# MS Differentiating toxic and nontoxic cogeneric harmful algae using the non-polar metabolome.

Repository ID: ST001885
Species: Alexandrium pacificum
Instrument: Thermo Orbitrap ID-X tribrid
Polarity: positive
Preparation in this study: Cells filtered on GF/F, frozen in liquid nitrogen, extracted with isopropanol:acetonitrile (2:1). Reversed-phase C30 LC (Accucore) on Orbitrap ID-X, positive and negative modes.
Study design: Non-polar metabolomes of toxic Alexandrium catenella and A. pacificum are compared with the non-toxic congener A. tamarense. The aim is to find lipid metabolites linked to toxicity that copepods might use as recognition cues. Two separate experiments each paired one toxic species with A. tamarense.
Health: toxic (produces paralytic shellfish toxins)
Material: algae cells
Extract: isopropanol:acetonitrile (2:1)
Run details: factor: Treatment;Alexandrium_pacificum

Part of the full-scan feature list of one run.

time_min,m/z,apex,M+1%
6.50,626.608,5.3e5,42
6.51,648.593,2.3e6,37
6.51,749.570,6.5e5,29
6.52,638.572,2.1e6,41
6.52,612.593,1.3e6,43
6.52,643.527,8.4e5,48
6.53,535.556,1.8e6,46
6.53,622.661,1.0e6,48
6.53,642.603,6.7e5,57
6.53,647.559,6.6e5,62
6.53,1238.050,6.5e5,83
6.53,173.448,5.6e5,-
6.54,662.572,3.6e6,54
6.54,918.698,1.3e6,70
6.54,636.677,8.8e5,52
6.54,769.574,8.7e5,42
6.54,856.703,8.0e5,68
6.54,881.627,6.1e5,77
6.55,1254.866,2.3e6,77
6.55,895.621,2.1e6,59
6.55,876.672,1.8e6,52
6.55,927.669,6.4e5,82
6.56,902.687,1.2e6,-
6.56,973.509,6.7e5,76
6.56,1355.805,1.1e6,80
6.56,1372.832,1.0e6,79
6.56,978.776,6.3e5,93
6.56,1004.734,6.0e5,78
6.57,885.600,2.5e6,58
6.57,950.723,2.3e6,77
6.57,826.713,2.0e6,57
6.57,868.645,1.6e6,57
6.57,964.739,1.4e6,75
6.57,1116.771,1.0e6,88
6.57,840.671,6.0e5,48
6.58,973.732,1.1e6,23
6.58,892.645,1.0e6,58
6.58,852.671,8.2e5,62
6.58,762.709,5.6e5,65
6.59,703.564,2.4e6,52
6.59,726.640,1.8e6,50
6.59,675.604,1.5e6,39
6.59,942.739,6.0e5,37
6.60,804.614,2.3e6,57
6.60,944.755,1.4e6,59
6.60,697.586,5.5e5,-
6.61,1000.818,3.3e6,71
6.61,921.679,1.2e6,56
6.61,856.645,7.6e5,82
6.62,748.567,8.7e5,55
6.62,998.744,5.5e5,-
6.63,638.608,4.0e6,40
6.63,886.713,2.5e6,62
6.63,596.561,2.1e6,40
6.63,573.485,2.1e6,34
6.63,652.624,1.5e6,53
6.63,413.266,8.4e5,31
6.63,295.263,8.1e5,-
6.63,595.541,7.0e5,39
6.63,791.797,5.8e5,44
6.64,971.695,1.7e6,70
6.64,928.760,1.6e6,59
6.64,855.691,6.9e5,-
6.65,906.718,1.4e6,-
6.65,822.682,1.3e6,63
6.66,992.755,2.7e6,68
6.66,1062.833,2.1e6,57
6.66,1076.849,1.2e6,86
6.66,883.643,9.6e5,70
6.66,1369.821,9.5e5,71
6.66,1386.848,9.1e5,76
6.66,798.640,8.7e5,69
6.67,854.687,9.8e5,-
6.67,761.641,9.3e5,60
6.67,1582.138,6.2e5,113
6.67,874.713,5.5e5,-
6.68,688.588,9.5e5,42
6.68,1099.709,9.4e5,70
6.68,974.781,7.8e5,69
6.68,932.734,7.2e5,-
6.68,1024.760,5.6e5,-
6.68,862.714,5.5e5,58
6.68,970.771,5.5e5,67
6.68,802.656,5.4e5,64
6.68,818.630,5.3e5,54
6.68,972.729,1.8e6,-
6.68,898.714,1.6e6,65
6.68,603.532,8.8e5,33
6.69,598.577,4.0e6,39
6.69,910.692,1.6e6,-
6.69,911.616,1.4e6,58
6.69,934.692,1.3e6,68
6.69,907.722,1.3e6,30
6.69,806.687,1.1e6,50
6.69,1120.769,1.1e6,71
6.69,888.620,9.2e5,-
6.69,873.701,7.4e5,-
6.69,928.702,7.1e5,63
6.69,692.583,6.2e5,41
6.70,906.260,4.2e6,65
6.70,894.661,2.4e6,64
6.70,952.739,2.1e6,-
6.70,966.755,1.3e6,59
6.70,976.739,1.2e6,67
6.70,994.722,1.1e6,71
6.70,874.714,9.8e5,49
6.70,904.761,9.5e5,72
6.70,882.718,9.2e5,-
6.70,990.755,8.5e5,66
6.70,740.640,6.2e5,54
6.70,698.572,6.2e5,49
6.70,785.628,5.4e5,-
6.70,784.624,5.3e5,-
6.71,948.729,4.0e6,56
6.71,884.755,9.1e5,47
6.71,804.671,8.9e5,-
6.71,948.765,6.1e5,-
6.72,806.630,2.8e6,61
6.72,872.698,1.1e6,-
6.72,1332.913,1.1e6,73
6.72,954.718,8.1e5,86
6.72,742.598,7.6e5,48
6.73,856.645,6.4e5,-
6.73,974.673,6.0e5,-
6.73,975.676,6.0e5,-
6.73,1799.302,6.0e5,96
6.74,593.598,4.2e6,46
6.74,680.703,2.9e6,48
6.74,694.719,2.5e6,53
6.74,664.588,1.4e6,43
6.74,1761.403,1.1e6,112
6.74,1047.819,1.0e6,54
6.74,910.714,9.1e5,50
6.74,1123.789,8.0e5,-
6.74,884.698,7.5e5,-
6.74,908.734,6.7e5,-
6.74,1069.847,6.1e5,-
6.74,1027.779,5.9e5,-
6.74,1002.698,5.5e5,-
6.75,936.786,3.8e6,82
6.75,892.724,3.2e6,63
6.75,812.698,3.2e6,46
6.75,950.802,3.1e6,48
6.75,1118.787,2.6e6,66
6.75,962.802,1.9e6,76
6.75,950.736,7.2e5,-
6.75,1122.784,6.3e5,-
6.75,1788.421,5.6e5,-
6.76,1020.738,8.0e5,-
6.76,885.658,5.8e5,-
6.77,903.564,3.3e6,55
6.77,887.616,3.3e6,49
6.77,976.817,1.6e6,55
6.77,694.577,7.9e5,-
6.77,764.575,7.1e5,-
6.77,173.448,6.8e5,-
6.77,1778.359,6.0e5,-
6.77,828.672,6.0e5,57
6.77,930.661,5.4e5,-
6.78,1094.787,3.7e6,66
6.78,870.661,3.0e6,70
6.78,905.707,2.9e6,-
6.78,804.672,2.1e6,61
6.78,924.729,1.7e6,-
6.78,1382.929,1.5e6,100
6.78,880.724,1.3e6,53
6.78,906.740,1.1e6,69
6.78,719.559,1.0e6,40
6.78,1004.791,8.6e5,43
6.78,905.685,6.9e5,-
6.78,750.559,6.9e5,-
6.78,820.703,6.5e5,-
6.78,1018.807,6.4e5,58
6.78,751.562,6.2e5,-
6.78,886.661,6.1e5,-
6.78,844.645,6.0e5,-
6.78,926.781,5.5e5,-
6.79,974.744,3.7e6,-
6.79,978.755,2.9e6,81
6.79,856.703,2.5e6,-
6.79,950.781,1.1e6,63
6.79,820.645,9.4e5,-
6.79,830.687,9.2e5,-
6.79,780.672,8.5e5,68
6.79,1517.422,6.3e5,88
6.79,1007.753,6.0e5,-
6.79,767.659,6.0e5,-
6.79,874.750,5.5e5,57
6.79,964.797,5.4e5,82
6.79,1006.750,5.4e5,-
6.79,918.740,3.2e6,79
6.79,959.687,1.6e6,66
6.79,988.818,1.6e6,78
6.79,992.770,1.4e6,84
6.79,988.739,1.0e6,59
6.79,740.640,9.6e5,67
6.79,648.462,9.2e5,-
6.79,1282.897,9.0e5,61
6.79,792.606,6.7e5,-
6.79,1847.319,6.7e5,134
